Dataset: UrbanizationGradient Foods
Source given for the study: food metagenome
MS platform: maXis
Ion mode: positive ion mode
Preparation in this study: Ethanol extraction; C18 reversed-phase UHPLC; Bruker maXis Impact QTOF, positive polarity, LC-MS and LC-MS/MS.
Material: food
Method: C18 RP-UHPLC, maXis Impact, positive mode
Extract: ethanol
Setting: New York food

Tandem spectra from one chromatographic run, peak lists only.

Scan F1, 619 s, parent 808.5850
major: 184.0745 808.5808 146.9825 749.5087 625.5170. minor: 385.2732 603.5331 790.5774 604.5389 185.0786 386.2814 750.5089 626.5190 751.5210 86.0983 651.5280 649.5223 791.5809.

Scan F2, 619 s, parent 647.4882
major: 647.4847. minor: 592.4861 335.2194 645.4648 391.2373.

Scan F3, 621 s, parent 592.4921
major: 592.4916. minor: 589.4105 590.4858 313.2719 121.1018 109.1035 133.1031.

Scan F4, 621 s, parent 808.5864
major: 184.0748 808.5774 146.9831 749.5103 625.5145. minor: 603.5364 385.2761 750.5126 626.5258 751.5103 806.5593 627.5259 790.5746 185.0782 604.5433 647.4927 747.4904 386.2780.

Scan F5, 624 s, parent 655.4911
major: 655.4915. minor: 319.2256 375.2493 337.2738 301.2112 338.2771 320.2286 615.4939 653.4669.

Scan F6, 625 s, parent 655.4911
major: 655.4915. minor: 319.2259 375.2506 337.2766 301.2147 653.4723 320.2302 376.2569 335.2631 338.2759 359.2492 615.4984.

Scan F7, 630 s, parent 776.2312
major: 355.0703 184.0742 299.0618 223.0643 359.0289 356.0706 337.2752 371.1012 335.2600. minor: 285.0107 357.0693 429.0903 360.0296 297.0848 300.0617 281.0517 372.1034 615.4970.

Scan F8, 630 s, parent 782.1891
major: 184.0743 782.1886. minor: 357.0702 185.0765.

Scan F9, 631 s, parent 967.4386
major: 799.5327 800.5383. minor: 801.5388 469.3685 964.6902 965.7126 965.6290.

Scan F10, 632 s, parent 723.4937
major: 148.9986 723.4960 597.4885 575.5029 601.5166 598.4901. minor: 551.5033 599.4991 721.4963 602.5300 467.2569 184.0721 576.5135 685.4391 552.5079 263.2325 109.1037 577.5140.

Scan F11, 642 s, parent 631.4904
major: 631.4919. minor: 629.4745.

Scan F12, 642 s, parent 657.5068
major: 657.5082. minor: 655.5020 655.4559 321.2395 615.4816.

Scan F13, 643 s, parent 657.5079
major: 657.5061. minor: 655.4921 377.2666.

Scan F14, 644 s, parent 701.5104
major: 575.5029 576.5064. minor: 577.5048 313.2758 699.4900 631.4914 337.2783 559.4715 698.4879 263.2358 95.0876 603.5383 573.4877 109.1048 239.2378 137.1340 183.0421 184.0749.

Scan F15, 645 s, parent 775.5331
major: 184.0746 775.5312. minor: 337.2748 758.5742 195.0040 617.5137 185.0742 338.2791 759.5663 261.2218 772.5839 772.5065 495.2930 599.5035.

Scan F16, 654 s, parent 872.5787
major: 872.5767. minor: 575.5070 801.5586 870.6053 197.0846 533.3295 157.1255.

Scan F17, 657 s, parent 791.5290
major: 791.5284. minor: 184.0745 789.5528 535.2842 511.2907 788.6104 615.4839 337.2764 536.2970 185.0759 509.3021 616.5094 649.5099 186.0794 124.9994.

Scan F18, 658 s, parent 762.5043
major: 184.0744 621.4879 164.0094 762.5020 622.4875 599.5017 719.4620 120.9673. minor: 600.5091 439.2239 623.4909 720.4653 575.5012 760.5955 601.5146 639.5062 185.0781 145.9968.

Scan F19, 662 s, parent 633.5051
major: 633.5070 631.4863. minor: 630.5475 321.2430.

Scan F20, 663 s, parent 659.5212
major: 659.5234. minor: 657.5059 321.2403 377.2634 319.2247.

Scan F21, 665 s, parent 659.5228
major: 659.5244 657.5032. minor: 321.2402 339.2929 657.4127.

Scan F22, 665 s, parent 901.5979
major: 901.5994. minor: 899.7028 326.0615 591.3752.

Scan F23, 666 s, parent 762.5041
major: 164.0094 762.5047 621.4847 599.5046 719.4631 120.9673 184.0745 622.4902. minor: 600.5111 720.4678 439.2213 623.4997 145.9988 263.2392 639.4915 457.2320 575.4941 440.2229.

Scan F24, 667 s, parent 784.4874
major: 184.0745 784.4869. minor: 504.2459 439.2210 325.2074 167.9834 195.0060 146.9789 187.0383 781.6184 601.5123 185.9890 326.2150 337.2665.

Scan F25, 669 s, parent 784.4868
major: 184.0743 784.4860. minor: 439.2245 780.5615 504.2483 167.9793 601.5134 339.2869 337.2770 187.0353 781.5529 185.9910 195.0053 325.2109 782.5649 185.0765 340.2847.

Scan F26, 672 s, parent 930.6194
major: 930.6214 762.5027. minor: 763.5070 164.0109 599.5051 926.7035 621.4892 719.4636 720.4667 764.5219 120.9654 533.3281 928.1354 417.2475 591.3679 927.7067 765.5030 928.6533.

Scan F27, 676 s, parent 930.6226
major: 930.6159 762.5052. minor: 763.5132 164.0108 719.4644 926.7056 621.4872 861.4830 764.5105 622.4902 927.7250 720.4647 767.4696 599.4975 784.4908.

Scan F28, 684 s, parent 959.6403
major: 959.6410. minor: 417.2439 957.6439 765.5068 87.0444.

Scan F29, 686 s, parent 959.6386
major: 959.6372. minor: 957.6674 707.4532.

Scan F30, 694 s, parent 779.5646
major: 779.5658. minor: 497.3099 184.0743 498.3139 523.3306 639.5025 640.4927 524.3257 313.2768 777.5656.

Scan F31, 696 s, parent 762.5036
major: 762.5042 164.0089 621.4871 599.5057 120.9673 719.4645 622.4911. minor: 184.0745 639.4944 720.4661 439.2249 600.5084 623.4933 601.5131 263.2386 760.5590 640.4976 457.2512.

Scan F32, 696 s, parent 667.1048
major: 667.1041. minor: 651.7737 651.4339 452.2877 283.2630 665.4241.

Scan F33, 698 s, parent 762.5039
major: 164.0092 621.4843 762.5048 599.5055 120.9678 719.4620 622.4911 600.5054. minor: 720.4612 439.2232 623.4928 639.5108 184.0765 639.4758 145.9995 721.4628.

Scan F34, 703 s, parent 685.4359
major: 685.4355. minor: 683.4379 683.5241 671.1235.

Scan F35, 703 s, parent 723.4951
major: 685.4343 686.4413. minor: 148.9989 723.4905 597.4910 687.4366 598.4888 721.4946 575.5087 663.4497.

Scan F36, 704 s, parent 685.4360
major: 685.4372. minor: 683.4456.

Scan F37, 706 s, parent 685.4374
major: 685.4370.

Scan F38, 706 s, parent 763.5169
major: 101.0722. minor: 164.0096 719.4606 621.4865 599.5059 763.5073 102.0748 120.9682 622.4859 184.0739 720.4642 600.5093 623.4906.

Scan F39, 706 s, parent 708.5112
major: 551.3297 607.3933 663.4540 495.2688 608.3927 664.4588 552.3304. minor: 496.2725 439.2042 609.4019 665.4695 440.2129 705.4628 497.2725 553.3435 686.4573 705.8048.

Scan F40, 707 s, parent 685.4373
major: 685.4369.

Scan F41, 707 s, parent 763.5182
major: 101.0726. minor: 621.4882 164.0093 599.5070 719.4650 622.4841 184.0741 120.9674 720.4698 600.5123 102.0739.

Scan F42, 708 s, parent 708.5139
major: 551.3297 607.3920 663.4556 495.2669 608.3964 664.4562 552.3334. minor: 496.2665 439.2082 609.3937 665.4675 686.4534 553.3423 497.2718 706.4859 687.4783 705.8038 705.4647.

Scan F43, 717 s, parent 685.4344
major: 615.4966 685.4360 616.5013. minor: 617.5040 683.4494 615.4224.

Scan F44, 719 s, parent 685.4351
major: 685.4358 615.4965 616.4980. minor: 617.4989 683.4307 90.9767.

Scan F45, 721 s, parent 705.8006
major: 705.7985 641.5104. minor: 642.5173 481.3055 510.3268 690.1140 452.2815 691.1420.

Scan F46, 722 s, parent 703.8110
major: 641.5072 423.2688 690.4615 690.1342.

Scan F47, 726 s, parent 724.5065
major: 588.5320 685.4312 589.5430. minor: 148.9969 686.4350 597.4890 575.5045 590.5388 598.4837 721.5038 641.5055 687.4479 467.2422.

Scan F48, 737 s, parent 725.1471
major: 725.1468 685.4352 148.9973. minor: 723.4905 686.4352 597.4829 709.4766 598.4825 709.8125 576.5049 575.5092 710.1460 481.3091 475.2942.

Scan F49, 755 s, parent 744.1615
major: 744.1566. minor: 599.5010 600.5048 195.0049.

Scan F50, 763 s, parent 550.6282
major: 550.6288. minor: 550.5284.

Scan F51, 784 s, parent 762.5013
major: 164.0105 762.5043 621.4849 599.5049 622.4880 719.4614 184.0745 120.9667. minor: 439.2248 600.5052 720.4670 623.4940 145.9964 263.2353 759.4846 226.9494 101.0729 760.5803.

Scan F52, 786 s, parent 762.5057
major: 164.0097 762.5031 621.4882 599.5037 719.4634 184.0742 120.9671 622.4902. minor: 600.5073 720.4676 623.5011 439.2242 145.9978 457.2367 721.4716 624.4944 185.0780 440.2267.

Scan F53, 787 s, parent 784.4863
major: 184.0742 784.4878. minor: 504.2491 439.2241 325.2154 782.5761 167.9783 146.9813 185.0769 723.4923.

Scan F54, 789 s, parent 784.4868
major: 184.0741 784.4852. minor: 504.2476 146.9823 185.0773 782.5657 325.2122 723.4957 599.5023 439.2232 601.5193.

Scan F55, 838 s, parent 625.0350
major: 622.0289. minor: 623.0317 540.0059 477.9908 558.0175.
